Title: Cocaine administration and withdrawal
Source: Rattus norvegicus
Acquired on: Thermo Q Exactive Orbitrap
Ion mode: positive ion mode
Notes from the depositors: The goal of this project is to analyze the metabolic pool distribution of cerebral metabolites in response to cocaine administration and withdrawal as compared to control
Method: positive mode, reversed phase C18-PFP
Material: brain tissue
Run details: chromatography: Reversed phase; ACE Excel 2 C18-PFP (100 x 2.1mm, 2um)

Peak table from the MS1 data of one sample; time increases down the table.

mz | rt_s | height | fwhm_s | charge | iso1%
319.9 | 42 | 2.8e4 | 2 | - | -
181.0 | 42 | 1.1e5 | 5 | - | -
383.8 | 42 | 8.5e4 | 2 | - | -
464.9 | 42 | 8.0e4 | 1 | - | -
201.3 | 42 | 7.5e4 | 4 | - | -
472.1 | 42 | 7.0e4 | 2 | - | -
213.0 | 42 | 4.8e4 | 3 | - | -
481.9 | 42 | 4.6e4 | 2 | - | -
268.2 | 42 | 4.0e4 | 2 | - | -
219.2 | 42 | 3.7e4 | 3 | - | -
179.1 | 42 | 3.3e4 | 3 | - | -
233.0 | 42 | 3.2e4 | 3 | - | -
343.9 | 42 | 3.2e4 | 5 | - | -
260.2 | 43 | 1.2e5 | 4 | - | -
197.0 | 43 | 9.5e4 | 3 | - | -
261.1 | 43 | 9.4e4 | 3 | - | -
159.1 | 43 | 9.1e4 | 2 | 1 | 14
432.7 | 43 | 7.3e4 | 2 | - | -
352.9 | 43 | 7.2e4 | 3 | 1 | 18
376.6 | 43 | 6.5e4 | 2 | - | -
295.0 | 43 | 5.2e4 | 2 | 1 | 28
359.0 | 43 | 4.3e4 | 2 | - | -
284.2 | 43 | 3.6e4 | 5 | - | -
636.4 | 43 | 2.8e4 | 4 | - | -
506.8 | 43 | 2.6e4 | 4 | 1 | 48
529.8 | 43 | 1.1e5 | 2 | 1 | 23
304.3 | 43 | 9.7e4 | 2 | 1 | 19
282.1 | 43 | 8.9e4 | 3 | - | -
522.9 | 43 | 6.4e4 | 2 | 1 | 40
187.3 | 43 | 6.4e4 | 5 | - | -
283.0 | 43 | 5.7e4 | 3 | - | -
489.7 | 43 | 5.1e4 | 2 | 1 | 26
529.0 | 43 | 5.0e4 | 3 | - | -
262.2 | 43 | 4.1e4 | 2 | - | -
775.8 | 43 | 2.8e4 | 2 | - | -
880.6 | 44 | 1.1e5 | 2 | 1 | 24
196.0 | 44 | 9.7e4 | 2 | - | -
796.9 | 44 | 6.2e4 | 3 | - | -
879.5 | 44 | 5.2e4 | 2 | - | -
290.9 | 44 | 3.5e4 | 3 | - | -
954.5 | 44 | 3.1e4 | 3 | - | -
978.2 | 44 | 3.0e4 | 2 | - | -
422.9 | 44 | 2.6e4 | 2 | 1 | 30
175.2 | 44 | 1.1e5 | 2 | - | -
701.2 | 44 | 7.6e4 | 2 | - | -
698.9 | 44 | 5.6e4 | 2 | 1 | 63
264.8 | 44 | 5.5e4 | 2 | - | -
666.8 | 44 | 5.0e4 | 2 | 1 | 25
272.2 | 44 | 4.5e4 | 2 | - | -
455.1 | 44 | 3.5e4 | 3 | 1 | 38
612.6 | 44 | 3.3e4 | 2 | - | -
157.2 | 44 | 3.2e4 | 3 | - | -
648.8 | 44 | 3.1e4 | 2 | - | -
782.0 | 44 | 7.9e4 | 2 | - | -
455.0 | 44 | 5.6e4 | 3 | 1 | 24
328.1 | 44 | 5.5e4 | 3 | - | -
446.0 | 44 | 5.5e4 | 2 | 1 | 42
434.9 | 44 | 3.6e4 | 3 | - | -
787.7 | 44 | 3.5e4 | 2 | - | -
796.1 | 44 | 2.9e4 | 2 | - | -
774.2 | 44 | 2.8e4 | 5 | - | -
643.5 | 44 | 2.7e4 | 2 | - | -
207.1 | 45 | 7.9e4 | 3 | - | -
799.1 | 45 | 6.3e4 | 3 | - | -
239.3 | 45 | 4.9e4 | 2 | - | -
503.6 | 45 | 4.4e4 | 3 | - | -
954.0 | 45 | 3.5e4 | 2 | - | -
337.0 | 45 | 1.0e5 | 2 | 1 | 22
288.0 | 45 | 8.3e4 | 3 | 1 | 22
458.9 | 45 | 5.7e4 | 2 | 1 | 26
799.6 | 45 | 5.3e4 | 3 | - | -
450.0 | 45 | 2.6e4 | 2 | - | -
302.9 | 45 | 2.6e4 | 3 | - | -
230.3 | 46 | 1.1e5 | 3 | - | -
126.0 | 46 | 7.0e4 | 6 | - | -
214.0 | 46 | 6.4e4 | 3 | 1 | 23
620.0 | 46 | 4.1e4 | 4 | 1 | 16
416.9 | 46 | 2.6e4 | 3 | 1 | 42
846.6 | 46 | 6.9e4 | 2 | 1 | 33
944.6 | 46 | 4.7e4 | 2 | 1 | 28
238.1 | 47 | 7.4e4 | 3 | - | -
161.2 | 47 | 6.1e4 | 3 | - | -
112.0 | 47 | 5.0e4 | 10 | - | -
190.2 | 47 | 9.0e4 | 3 | - | -
676.8 | 47 | 7.0e4 | 3 | 1 | 25
247.1 | 47 | 6.2e4 | 7 | - | -
302.0 | 47 | 1.0e5 | 4 | - | -
235.2 | 47 | 4.9e4 | 3 | - | -
856.2 | 47 | 4.6e4 | 2 | - | -
266.1 | 47 | 4.5e4 | 4 | - | -
596.8 | 47 | 3.1e4 | 2 | - | -
426.9 | 48 | 8.1e4 | 3 | 1 | 33
114.2 | 48 | 7.8e4 | 13 | - | -
369.9 | 48 | 5.1e4 | 2 | - | -
555.6 | 48 | 4.3e4 | 2 | 1 | 15
217.1 | 48 | 2.9e4 | 14 | - | -
606.8 | 48 | 1.2e5 | 2 | - | -
856.6 | 48 | 6.4e4 | 3 | 1 | 28
774.9 | 49 | 4.4e4 | 3 | - | -
428.7 | 49 | 9.4e4 | 2 | - | -
775.6 | 49 | 7.9e4 | 3 | 1 | 52
757.9 | 49 | 6.1e4 | 5 | - | -
603.9 | 49 | 4.0e4 | 5 | 1 | 36
678.9 | 50 | 9.8e4 | 2 | - | -
325.0 | 50 | 6.7e4 | 2 | 1 | 22
990.7 | 50 | 5.7e4 | 2 | 1 | 45
503.4 | 50 | 4.5e4 | 3 | - | -
504.0 | 50 | 9.8e4 | 2 | - | -
103.2 | 50 | 5.2e4 | 47 | - | -
577.3 | 50 | 3.5e4 | 2 | 1 | 38
360.2 | 51 | 5.2e4 | 2 | 1 | 21
306.1 | 51 | 3.8e4 | 2 | - | -
189.1 | 51 | 2.6e4 | 4 | - | -
124.3 | 51 | 1.1e5 | 7 | - | -
123.1 | 51 | 7.5e4 | 2 | - | -
212.2 | 51 | 5.1e4 | 2 | - | -
182.0 | 51 | 3.2e4 | 9 | - | -
295.2 | 52 | 7.8e4 | 3 | 1 | 16
168.2 | 53 | 9.7e4 | 6 | - | -
129.2 | 53 | 1.1e5 | 2 | - | -
130.2 | 53 | 7.1e4 | 2 | - | -
351.2 | 53 | 6.2e4 | 2 | 1 | 22
184.3 | 53 | 4.7e4 | 4 | - | -
109.5 | 53 | 4.1e4 | 5 | - | -
764.7 | 54 | 9.5e4 | 2 | 1 | 30
683.3 | 54 | 8.0e4 | 3 | - | -
134.3 | 54 | 3.7e4 | 4 | - | -
251.2 | 54 | 3.1e4 | 3 | - | -
180.1 | 54 | 6.4e4 | 8 | - | -
648.8 | 54 | 4.7e4 | 4 | 1 | 40
764.1 | 54 | 3.4e4 | 2 | - | -
760.2 | 54 | 2.9e4 | 2 | - | -
853.5 | 54 | 2.8e4 | 2 | 1 | 48
267.2 | 54 | 7.7e4 | 2 | 1 | 23
143.2 | 55 | 6.4e4 | 3 | - | -
337.1 | 55 | 2.7e4 | 2 | 1 | 31
249.1 | 55 | 6.2e4 | 2 | 1 | 27
212.1 | 55 | 4.7e4 | 2 | - | -
515.0 | 56 | 3.6e4 | 3 | 1 | 19
416.1 | 56 | 4.4e4 | 3 | - | -
224.1 | 56 | 3.7e4 | 8 | - | -
832.8 | 56 | 3.2e4 | 3 | 1 | 42
514.6 | 56 | 2.9e4 | 2 | 1 | 24
141.2 | 57 | 1.0e5 | 2 | - | -
257.1 | 57 | 7.4e4 | 2 | - | -
194.2 | 57 | 3.0e4 | 7 | - | -
231.2 | 57 | 2.5e4 | 4 | - | -
174.1 | 57 | 1.1e5 | 2 | - | -
154.2 | 57 | 1.1e5 | 2 | - | -
683.3 | 57 | 7.1e4 | 1 | - | -
256.1 | 57 | 4.7e4 | 2 | - | -
348.2 | 57 | 3.1e4 | 2 | 1 | 26
207.1 | 57 | 6.4e4 | 2 | - | -
648.7 | 57 | 5.4e4 | 2 | - | -
247.2 | 57 | 3.0e4 | 2 | - | -
534.0 | 58 | 8.8e4 | 2 | 1 | 21
456.0 | 58 | 2.7e4 | 2 | - | -
178.0 | 58 | 7.8e4 | 3 | - | -
360.6 | 59 | 1.2e5 | 2 | 1 | 12
285.9 | 59 | 5.3e4 | 4 | 1 | 29
158.3 | 59 | 2.5e4 | 5 | - | -
360.9 | 59 | 9.5e4 | 3 | 1 | 7
209.2 | 59 | 8.2e4 | 4 | - | -
486.9 | 59 | 8.2e4 | 2 | - | -
360.1 | 59 | 2.7e4 | 2 | - | -
311.9 | 60 | 3.4e4 | 2 | - | -
157.2 | 60 | 5.4e4 | 3 | - | -
265.1 | 60 | 5.2e4 | 2 | - | -
425.0 | 60 | 3.6e4 | 2 | 1 | 23
238.1 | 60 | 3.5e4 | 4 | - | -
212.1 | 60 | 3.3e4 | 2 | - | -
233.1 | 60 | 3.0e4 | 4 | - | -
273.8 | 60 | 2.7e4 | 2 | - | -
946.1 | 61 | 7.1e4 | 3 | 1 | 46
219.1 | 61 | 5.2e4 | 4 | - | -
845.3 | 62 | 1.0e5 | 4 | - | -
882.0 | 62 | 4.7e4 | 4 | 1 | 37
856.0 | 62 | 2.9e4 | 4 | - | -
217.2 | 62 | 1.1e5 | 2 | 1 | 18
148.1 | 62 | 7.8e4 | 4 | - | -
837.6 | 62 | 5.5e4 | 3 | - | -
926.8 | 62 | 4.4e4 | 5 | - | -
487.9 | 62 | 2.5e4 | 4 | - | -
113.1 | 63 | 1.2e5 | 2 | - | -
104.2 | 63 | 6.6e4 | 3 | - | -
245.1 | 63 | 6.4e4 | 2 | - | -
149.1 | 63 | 2.7e4 | 14 | - | -
99.2 | 63 | 2.5e4 | 9 | - | -
810.8 | 63 | 7.2e4 | 4 | 1 | 21
180.1 | 63 | 4.9e4 | 7 | - | -
182.0 | 63 | 4.1e4 | 8 | - | -
855.4 | 63 | 2.5e4 | 2 | - | -
300.3 | 64 | 3.6e4 | 2 | - | -
168.2 | 65 | 1.1e5 | 3 | - | -
926.5 | 65 | 2.9e4 | 6 | - | -
252.2 | 65 | 1.1e5 | 2 | 1 | 13
203.2 | 65 | 9.0e4 | 2 | - | -
324.1 | 65 | 5.7e4 | 2 | 1 | 20
192.2 | 65 | 4.1e4 | 2 | - | -
666.2 | 65 | 3.8e4 | 2 | - | -
246.2 | 65 | 3.2e4 | 2 | - | -
261.8 | 66 | 7.7e4 | 2 | - | -
333.6 | 66 | 3.6e4 | 2 | 1 | 22
164.1 | 66 | 3.8e4 | 6 | - | -
997.4 | 66 | 3.6e4 | 4 | - | -
371.0 | 66 | 4.3e4 | 4 | - | -
331.9 | 66 | 3.9e4 | 2 | 1 | 28
296.9 | 66 | 2.9e4 | 3 | - | -
831.9 | 66 | 2.9e4 | 3 | - | -
927.5 | 66 | 2.9e4 | 2 | 1 | 78
292.3 | 66 | 2.8e4 | 1 | - | -
921.5 | 66 | 2.7e4 | 2 | - | -
261.0 | 67 | 4.9e4 | 2 | - | -
521.0 | 67 | 3.8e4 | 1 | - | -
210.1 | 67 | 3.3e4 | 2 | - | -
941.4 | 67 | 3.0e4 | 2 | - | -
519.9 | 67 | 2.8e4 | 1 | - | -
995.7 | 67 | 2.7e4 | 3 | - | -
176.1 | 67 | 1.2e5 | 2 | - | -
336.3 | 67 | 7.2e4 | 1 | - | -
925.2 | 67 | 5.6e4 | 1 | - | -
981.1 | 67 | 4.3e4 | 3 | 1 | 36
756.3 | 67 | 3.1e4 | 2 | 1 | 24
656.5 | 67 | 1.0e5 | 2 | - | -
107.2 | 67 | 8.9e4 | 2 | - | -
503.8 | 67 | 7.7e4 | 2 | - | -
327.7 | 67 | 6.4e4 | 2 | 1 | 30
993.8 | 67 | 5.6e4 | 1 | - | -
840.4 | 67 | 5.5e4 | 2 | 1 | 53
839.2 | 67 | 4.8e4 | 3 | - | -
673.2 | 67 | 4.5e4 | 3 | - | -
900.7 | 67 | 3.6e4 | 1 | - | -
838.5 | 67 | 3.5e4 | 3 | 1 | 66
320.7 | 67 | 3.2e4 | 1 | - | -
825.3 | 67 | 2.7e4 | 2 | - | -
136.2 | 68 | 5.3e4 | 2 | - | -
503.3 | 68 | 4.4e4 | 3 | - | -
823.6 | 68 | 4.4e4 | 2 | 1 | 47
657.2 | 68 | 4.3e4 | 2 | - | -
212.9 | 68 | 3.8e4 | 2 | - | -
832.9 | 68 | 2.8e4 | 3 | - | -
349.9 | 68 | 1.1e5 | 1 | 1 | 26
365.7 | 68 | 1.0e5 | 1 | 1 | 12
349.1 | 68 | 3.9e4 | 3 | - | -
868.5 | 68 | 3.7e4 | 2 | - | -
301.7 | 68 | 3.5e4 | 3 | - | -
870.2 | 68 | 2.6e4 | 3 | - | -
533.8 | 69 | 1.2e5 | 2 | - | -
701.3 | 69 | 8.8e4 | 3 | 1 | 49
196.1 | 69 | 7.3e4 | 2 | - | -
372.8 | 69 | 6.4e4 | 2 | - | -
346.9 | 69 | 2.8e4 | 2 | - | -
301.0 | 69 | 2.7e4 | 3 | - | -
261.2 | 69 | 9.3e4 | 2 | - | -
345.8 | 69 | 5.1e4 | 2 | - | -
941.9 | 69 | 4.5e4 | 2 | - | -
289.0 | 69 | 3.3e4 | 2 | - | -
286.2 | 69 | 3.2e4 | 2 | - | -
300.6 | 69 | 2.9e4 | 3 | - | -
858.0 | 69 | 2.7e4 | 4 | 1 | 53
258.1 | 69 | 8.2e4 | 1 | - | -
344.2 | 69 | 6.8e4 | 2 | - | -
250.2 | 69 | 5.9e4 | 2 | - | -
215.2 | 69 | 5.0e4 | 2 | - | -
262.2 | 69 | 3.5e4 | 2 | - | -
415.7 | 69 | 2.5e4 | 2 | - | -
972.9 | 69 | 2.5e4 | 2 | 1 | 77
113.2 | 70 | 7.1e4 | 2 | - | -
228.2 | 70 | 3.5e4 | 4 | - | -
247.2 | 70 | 3.5e4 | 2 | - | -
678.6 | 70 | 3.1e4 | 2 | 1 | 26
97.0 | 70 | 5.8e4 | 2 | - | -
990.2 | 70 | 5.8e4 | 3 | - | -
216.1 | 70 | 2.8e4 | 4 | - | -
189.1 | 70 | 2.5e4 | 2 | - | -
182.0 | 71 | 4.6e4 | 4 | - | -
164.1 | 71 | 4.5e4 | 4 | - | -
88.2 | 71 | 5.6e4 | 4 | - | -
80.3 | 71 | 8.1e4 | 5 | - | -
105.1 | 71 | 5.3e4 | 9 | - | -
168.2 | 71 | 4.9e4 | 8 | - | -
167.1 | 72 | 4.6e4 | 8 | - | -
286.4 | 72 | 7.3e4 | 2 | - | -
224.2 | 72 | 5.1e4 | 8 | - | -
585.6 | 72 | 2.8e4 | 3 | - | -
252.1 | 72 | 2.6e4 | 5 | - | -
594.2 | 73 | 3.8e4 | 3 | 1 | 20
319.1 | 73 | 2.6e4 | 2 | - | -
576.8 | 73 | 4.2e4 | 3 | 1 | 50
677.8 | 73 | 2.8e4 | 5 | - | -
104.3 | 73 | 2.7e4 | 9 | - | -
667.2 | 74 | 1.0e5 | 2 | 1 | 31
648.9 | 74 | 1.0e5 | 2 | 1 | 56
657.3 | 74 | 7.0e4 | 3 | - | -
238.1 | 74 | 2.9e4 | 4 | - | -
685.2 | 74 | 2.8e4 | 3 | 1 | 35
372.1 | 74 | 2.7e4 | 7 | - | -
675.4 | 74 | 1.1e5 | 3 | 1 | 24
756.2 | 74 | 9.2e4 | 3 | - | -
896.6 | 74 | 3.5e4 | 2 | 1 | 37
247.2 | 74 | 2.9e4 | 4 | - | -
738.4 | 75 | 1.1e5 | 2 | - | -
756.9 | 75 | 7.6e4 | 4 | - | -
258.1 | 75 | 7.4e4 | 2 | - | -
765.6 | 75 | 4.7e4 | 2 | 1 | 53
144.2 | 75 | 3.9e4 | 7 | - | -
346.1 | 75 | 1.3e5 | 2 | 1 | 16
837.1 | 75 | 1.1e5 | 2 | 1 | 84
729.9 | 75 | 8.8e4 | 3 | 1 | 48
758.5 | 75 | 4.1e4 | 3 | 1 | 29
846.5 | 75 | 4.0e4 | 2 | - | -
977.8 | 75 | 3.7e4 | 4 | 1 | 31
406.1 | 75 | 2.9e4 | 3 | 1 | 37
810.9 | 75 | 7.2e4 | 3 | 1 | 55
324.1 | 75 | 3.7e4 | 2 | 1 | 34
246.3 | 75 | 3.2e4 | 3 | - | -
338.7 | 75 | 2.7e4 | 3 | - | -
918.3 | 76 | 9.5e4 | 2 | 1 | 75
892.0 | 76 | 8.0e4 | 2 | 1 | 32
360.2 | 76 | 5.7e4 | 2 | 1 | 30
900.4 | 76 | 5.6e4 | 2 | - | -
902.7 | 76 | 5.4e4 | 3 | - | -
972.9 | 76 | 4.8e4 | 5 | - | -
304.2 | 76 | 3.7e4 | 2 | 1 | 32
911.3 | 76 | 3.6e4 | 3 | 1 | 60
985.3 | 76 | 4.6e4 | 2 | 1 | 91
990.9 | 77 | 1.2e5 | 3 | 1 | 40
478.3 | 77 | 9.3e4 | 2 | 1 | 25
129.2 | 77 | 3.1e4 | 9 | - | -
126.1 | 77 | 2.9e4 | 28 | - | -
221.1 | 77 | 1.3e5 | 2 | - | -
205.2 | 77 | 5.1e4 | 2 | - | -
358.4 | 77 | 3.8e4 | 2 | - | -
330.0 | 78 | 8.5e4 | 3 | - | -
368.9 | 78 | 6.0e4 | 2 | - | -
442.1 | 78 | 5.8e4 | 4 | 1 | 18
138.4 | 78 | 5.2e4 | 2 | - | -
254.5 | 78 | 4.4e4 | 2 | - | -
376.3 | 78 | 4.4e4 | 3 | 1 | 37
177.2 | 78 | 4.0e4 | 3 | - | -
192.3 | 78 | 3.7e4 | 2 | - | -
346.8 | 78 | 3.3e4 | 2 | - | -
383.5 | 78 | 2.5e4 | 2 | - | -
348.1 | 78 | 1.1e5 | 2 | 1 | 15
369.8 | 78 | 5.9e4 | 2 | - | -
208.2 | 78 | 3.6e4 | 2 | - | -
610.8 | 78 | 2.6e4 | 2 | - | -
161.5 | 78 | 8.4e4 | 2 | - | -
193.2 | 78 | 8.0e4 | 2 | - | -
240.3 | 78 | 5.4e4 | 4 | - | -
146.2 | 78 | 3.8e4 | 19 | - | -
148.1 | 79 | 7.4e4 | 3 | - | -
271.8 | 79 | 2.9e4 | 2 | - | -
442.9 | 79 | 2.7e4 | 3 | - | -
261.9 | 80 | 5.3e4 | 3 | - | -
157.2 | 80 | 4.3e4 | 2 | - | -
213.1 | 80 | 4.0e4 | 8 | - | -
189.2 | 80 | 3.8e4 | 4 | - | -
385.2 | 80 | 3.8e4 | 3 | - | -
476.5 | 80 | 3.3e4 | 2 | - | -
401.2 | 80 | 2.7e4 | 4 | - | -
276.3 | 80 | 2.5e4 | 2 | - | -
428.9 | 80 | 1.2e5 | 2 | - | -
917.9 | 80 | 6.1e4 | 2 | - | -
140.2 | 80 | 3.5e4 | 7 | - | -
668.8 | 80 | 1.0e5 | 2 | - | -
671.7 | 80 | 4.3e4 | 2 | - | -
487.7 | 80 | 3.8e4 | 2 | - | -
912.3 | 80 | 2.5e4 | 2 | - | -
362.2 | 81 | 5.0e4 | 2 | - | -
606.5 | 81 | 3.9e4 | 2 | 1 | 20
273.7 | 81 | 3.5e4 | 2 | - | -
83.0 | 81 | 3.2e4 | 2 | - | -
610.5 | 81 | 3.2e4 | 3 | - | -
402.1 | 81 | 2.7e4 | 3 | 1 | 40
206.2 | 81 | 5.8e4 | 2 | - | -
299.0 | 81 | 4.2e4 | 2 | - | -
279.1 | 81 | 3.0e4 | 6 | - | -
344.1 | 82 | 1.3e5 | 2 | 1 | 22
278.0 | 82 | 7.8e4 | 2 | - | -
400.0 | 82 | 7.1e4 | 2 | - | -
386.4 | 82 | 2.9e4 | 3 | - | -
361.1 | 82 | 1.1e5 | 2 | - | -
255.3 | 82 | 8.5e4 | 2 | 1 | 28
220.9 | 82 | 6.5e4 | 2 | - | -
319.1 | 82 | 2.8e4 | 3 | - | -
440.0 | 83 | 8.8e4 | 2 | 1 | 11
293.7 | 83 | 5.2e4 | 3 | - | -
510.1 | 83 | 3.4e4 | 2 | 1 | 25
530.2 | 83 | 3.0e4 | 2 | - | -
383.0 | 83 | 1.1e5 | 2 | 1 | 29
253.2 | 83 | 4.3e4 | 2 | - | -
217.1 | 83 | 3.6e4 | 10 | - | -
314.2 | 83 | 2.6e4 | 4 | - | -
258.1 | 83 | 7.9e4 | 2 | - | -
180.2 | 83 | 7.2e4 | 7 | - | -
322.4 | 83 | 6.9e4 | 2 | - | -
150.2 | 83 | 6.9e4 | 3 | - | -
353.6 | 83 | 5.7e4 | 2 | 1 | 24
408.0 | 83 | 4.8e4 | 2 | 1 | 38
